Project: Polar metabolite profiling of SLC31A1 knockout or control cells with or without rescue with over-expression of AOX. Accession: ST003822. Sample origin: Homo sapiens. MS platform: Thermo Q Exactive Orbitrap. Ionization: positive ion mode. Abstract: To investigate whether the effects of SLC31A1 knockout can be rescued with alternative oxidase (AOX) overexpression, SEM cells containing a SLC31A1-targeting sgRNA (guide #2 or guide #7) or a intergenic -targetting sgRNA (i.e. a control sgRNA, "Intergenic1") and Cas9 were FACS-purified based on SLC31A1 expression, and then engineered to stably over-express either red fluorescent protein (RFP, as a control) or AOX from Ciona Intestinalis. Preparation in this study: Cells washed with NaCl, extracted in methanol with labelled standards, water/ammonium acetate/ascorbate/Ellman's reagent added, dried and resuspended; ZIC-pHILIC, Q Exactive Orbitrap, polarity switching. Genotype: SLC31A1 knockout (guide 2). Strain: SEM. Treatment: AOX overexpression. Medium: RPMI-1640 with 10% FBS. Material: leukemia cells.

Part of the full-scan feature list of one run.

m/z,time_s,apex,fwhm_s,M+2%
249.045,607,6.6e5,14,-
248.076,607,6.3e5,14,-
291.082,607,4.7e5,15,-
337.087,609,2.7e6,15,2
365.068,612,9.0e5,24,-
391.086,619,4.2e5,32,-
263.124,622,4.1e5,12,-
335.073,624,5.0e5,12,-
347.058,632,4.8e5,18,-
342.102,633,1.0e6,20,4
348.055,633,7.6e5,17,-
304.066,635,5.4e5,18,-
393.102,636,1.2e6,20,4
340.086,636,5.3e5,23,-
249.060,636,5.2e5,15,-
231.011,639,7.4e5,17,-
442.062,639,5.8e5,26,-
275.040,639,3.9e5,15,-
226.056,641,9.7e5,20,7
365.081,642,3.0e6,26,-
210.061,644,2.7e6,14,1
335.058,644,5.2e5,14,-
330.102,644,4.4e5,14,-
584.087,647,9.9e5,12,5
366.085,647,3.8e5,29,-
508.002,648,1.5e6,18,3
382.077,648,8.3e5,23,-
405.008,650,3.2e6,17,3
422.035,650,2.8e6,15,3
426.990,650,5.0e5,17,-
364.065,656,9.6e5,14,-
291.130,656,6.5e5,12,-
470.113,660,6.1e5,17,-
360.113,665,1.6e6,14,25
305.097,665,1.1e6,12,-
365.068,665,9.5e5,15,-
307.066,665,8.0e5,14,-
277.103,668,4.8e5,12,-
404.024,673,1.8e6,15,2
364.098,682,1.1e6,14,-
242.642,683,1.1e6,6,-
164.067,686,5.6e5,18,13
307.077,688,9.0e5,14,-
366.065,690,9.1e5,17,-
428.082,693,4.2e5,20,-
322.076,694,9.3e5,15,-
319.076,696,4.3e5,12,-
619.162,697,4.8e5,12,10
201.040,703,9.1e5,15,-
484.975,705,3.8e5,20,-
384.076,705,3.6e5,18,7
502.002,705,3.6e5,18,-
444.031,708,3.1e6,18,3
307.077,711,5.0e5,15,-
361.039,717,1.1e6,18,-
378.065,719,6.2e5,17,-
383.021,719,4.7e5,17,-
400.088,728,1.2e6,15,-
171.149,729,9.4e5,98,-
480.098,731,5.4e5,17,-
402.086,734,5.8e5,15,-
407.042,734,3.9e5,18,-
133.097,748,4.2e5,22,-
366.065,762,9.1e5,17,3
371.021,762,5.1e5,17,-
322.076,800,6.1e6,12,2
344.058,800,3.9e6,12,2
367.133,800,8.8e5,11,3
360.032,800,5.9e5,12,-
304.066,800,5.7e5,12,-
665.126,800,4.9e5,9,7
155.127,811,1.4e6,8,-
155.127,816,1.7e6,17,-
137.104,816,8.3e5,15,-
130.086,816,4.9e5,23,-
128.954,819,5.3e6,6,-
144.928,819,5.1e5,6,-
197.101,845,4.2e5,23,-
175.119,847,3.6e7,23,-
158.092,847,4.3e5,23,-
184.124,848,5.4e5,22,-
176.116,848,4.7e5,23,-
185.127,850,1.2e7,23,-
128.954,932,1.3e6,6,-
171.149,947,1.0e6,223,-
128.954,980,6.6e5,19,-
128.954,1005,4.8e5,11,-
164.103,1014,4.4e5,51,-
165.087,1021,7.2e5,11,-
128.954,1030,7.9e5,25,-
165.087,1038,1.7e6,36,1
128.954,1042,1.1e6,12,-
171.149,1061,1.0e6,170,-
128.947,1064,1.1e6,23,-
128.994,1068,4.4e5,10,-
717.827,1068,3.8e5,21,-
634.815,1070,4.9e5,21,-
928.755,1071,1.3e6,21,-
382.877,1071,6.6e5,23,-
875.768,1071,5.4e5,22,-
